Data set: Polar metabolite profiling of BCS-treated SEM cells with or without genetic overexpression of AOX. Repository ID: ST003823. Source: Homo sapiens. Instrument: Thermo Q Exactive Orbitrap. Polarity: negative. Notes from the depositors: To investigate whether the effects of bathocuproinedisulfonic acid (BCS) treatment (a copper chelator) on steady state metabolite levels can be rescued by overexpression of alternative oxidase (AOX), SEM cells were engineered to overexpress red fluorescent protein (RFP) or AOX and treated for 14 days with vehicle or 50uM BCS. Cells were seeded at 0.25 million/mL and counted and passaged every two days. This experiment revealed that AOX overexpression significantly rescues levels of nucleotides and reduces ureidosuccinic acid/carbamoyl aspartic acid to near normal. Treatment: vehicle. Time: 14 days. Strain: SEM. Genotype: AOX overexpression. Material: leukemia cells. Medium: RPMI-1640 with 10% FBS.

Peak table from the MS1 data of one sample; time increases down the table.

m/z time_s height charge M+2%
431.057 492 6.8e4 - -
247.027 492 5.1e4 - -
380.066 493 6.9e5 - -
379.068 493 1.6e5 - -
279.085 493 7.8e4 - -
664.987 493 6.7e4 - -
279.079 493 6.1e4 - -
174.012 493 5.6e5 - -
246.046 493 2.9e5 - -
808.122 493 2.2e5 - -
352.056 493 1.9e5 - -
350.054 493 1.7e5 - -
403.556 493 1.4e5 - -
211.986 493 1.4e5 - -
303.002 493 1.2e5 - -
343.052 493 1.2e5 - -
589.031 493 1.1e5 - -
389.066 493 9.9e4 - -
227.086 493 9.1e4 - -
118.014 493 8.8e4 - -
305.032 493 7.8e4 - -
243.009 493 6.9e4 - -
338.973 493 6.8e4 - -
449.075 493 6.7e4 - -
269.248 493 6.5e4 - -
563.047 493 5.8e4 - -
369.068 493 5.6e4 - -
567.050 494 2.2e5 1 -
318.986 494 1.5e5 - -
643.005 494 7.4e4 - -
353.053 495 7.6e5 1 -
244.023 495 5.0e5 - -
239.003 495 3.8e5 - -
155.000 495 2.6e5 - -
185.969 495 2.2e5 - -
319.995 495 1.7e5 - -
133.014 495 1.4e5 - -
229.958 495 1.3e5 - -
349.058 495 1.0e5 - -
247.047 495 1.0e5 - -
325.095 495 9.7e4 - -
476.027 495 6.8e4 - -
593.959 495 6.8e4 - -
345.067 495 6.0e4 - -
323.998 495 5.8e4 - -
660.979 495 5.4e4 - -
259.022 495 5.3e4 - -
281.051 496 3.7e5 - -
241.012 496 1.9e5 - -
305.051 496 7.8e4 - -
315.057 496 5.7e4 - -
309.046 496 8.6e5 - -
144.002 496 5.3e5 - -
257.981 496 3.7e5 - -
124.988 496 3.2e5 - -
323.043 496 2.4e5 - -
352.070 496 2.4e5 - -
152.996 496 2.2e5 - -
217.048 496 1.8e5 - -
246.020 496 1.6e5 - -
351.038 496 1.4e5 - -
334.058 496 1.3e5 - -
513.024 496 1.2e5 - -
260.992 496 1.2e5 - -
238.007 496 1.1e5 - -
319.048 496 9.0e4 - -
293.997 496 8.0e4 - -
223.996 496 7.8e4 - -
322.046 496 7.7e4 - -
407.004 496 6.4e4 - -
331.048 496 5.5e4 - -
306.986 497 5.5e5 1 18
364.991 497 5.5e5 - -
105.019 498 1.2e6 - -
112.988 498 1.2e6 - -
249.025 498 9.5e5 1 -
289.037 498 5.1e5 1 -
317.032 498 2.8e5 - -
72.993 498 1.9e5 - -
183.007 498 1.6e5 - -
288.041 498 1.5e5 - -
294.994 498 1.5e5 - -
131.024 498 1.4e5 - -
112.012 498 1.4e5 - -
219.051 498 1.1e5 - -
108.902 498 1.1e5 - -
275.041 498 9.9e4 - -
402.060 498 9.6e4 - -
317.015 498 8.2e4 - -
266.002 498 8.1e4 - -
110.025 498 8.0e4 - -
375.998 498 7.6e4 - -
244.985 498 7.0e4 - -
262.065 498 7.0e4 - -
333.062 498 6.8e4 - -
310.998 498 6.3e4 - -
404.057 498 5.5e4 - -
237.929 498 5.2e4 - -
182.988 499 1.1e6 - -
196.986 499 8.3e5 - -
228.009 499 6.6e5 - -
174.041 499 6.0e5 - -
245.007 499 3.0e5 - -
198.983 499 2.9e5 - -
128.892 499 2.3e5 - -
130.889 499 1.8e5 - -
162.013 499 1.8e5 - -
146.867 499 1.6e5 - -
138.015 499 1.4e5 - -
88.040 499 1.4e5 - -
160.025 499 1.3e5 - -
299.022 499 1.2e5 - -
132.886 499 1.1e5 - -
339.046 499 1.0e5 - -
250.144 499 8.9e4 - -
356.999 499 8.9e4 - -
329.152 499 7.4e4 - -
441.015 499 7.4e4 - -
316.036 499 7.1e4 - -
280.983 499 6.8e4 - -
405.006 499 6.3e4 - -
382.034 499 6.3e4 - -
247.994 499 5.9e4 - -
92.928 501 6.2e5 - -
94.925 501 5.0e5 - -
179.056 501 3.2e5 - -
246.057 501 2.4e5 1 43
178.975 501 1.8e5 - -
214.013 501 1.4e5 - -
277.056 501 1.0e5 - -
88.012 501 1.0e5 - -
318.035 501 5.8e4 - -
313.004 502 5.8e4 - -
145.061 502 9.4e5 - -
112.988 502 9.3e5 - -
345.027 502 8.8e5 1 -
319.031 502 4.7e5 1 -
390.035 502 4.7e5 - -
379.033 502 4.1e5 - -
222.991 502 2.5e5 - -
371.047 502 2.5e5 1 -
384.050 502 2.3e5 1 -
344.031 502 2.2e5 - -
390.049 502 1.6e5 - -
378.036 502 1.5e5 - -
148.022 502 1.3e5 - -
361.022 502 1.2e5 - -
247.004 502 9.8e4 - -
211.986 502 8.4e4 - -
333.027 502 7.9e4 - -
358.016 502 6.3e4 - -
307.031 502 6.2e4 - -
399.042 502 6.1e4 - -
244.985 502 6.0e4 - -
406.008 502 5.6e4 - -
239.129 502 5.3e4 - -
487.020 502 5.2e4 - -
88.004 504 5.3e5 - -
158.993 504 2.0e5 - -
408.047 504 1.6e5 - -
305.015 504 1.2e5 - -
215.033 504 1.1e5 - -
405.028 504 9.8e4 - -
378.049 504 7.3e4 - -
397.043 504 5.9e4 - -
197.808 505 3.2e5 - -
250.144 505 9.0e4 - -
426.937 506 5.7e5 - -
409.043 506 3.9e5 - -
362.993 506 3.1e5 - -
138.986 507 7.9e5 - -
260.992 507 3.7e5 - -
275.013 507 2.9e5 - -
350.976 507 2.9e5 - -
416.947 507 2.1e5 - -
122.991 507 2.0e5 - -
178.992 507 1.7e5 - -
406.044 507 1.5e5 - -
166.015 507 1.2e5 - -
110.991 507 1.2e5 - -
148.994 507 1.2e5 - -
199.991 507 1.2e5 - -
114.020 507 1.1e5 - -
193.008 507 9.3e4 - -
153.092 507 7.3e4 - -
113.036 507 6.6e4 - -
201.077 507 6.5e4 - -
170.028 507 6.4e4 - -
118.023 507 6.2e4 - -
168.984 507 6.0e4 - -
130.087 507 5.7e4 - -
264.160 508 1.6e5 - -
144.111 508 1.1e5 - -
173.118 508 7.3e4 - -
93.019 508 7.2e4 - -
664.120 509 6.5e4 1 -
110.025 510 1.7e5 - -
114.056 510 8.6e4 - -
221.082 510 7.5e4 - -
578.949 510 7.4e4 - -
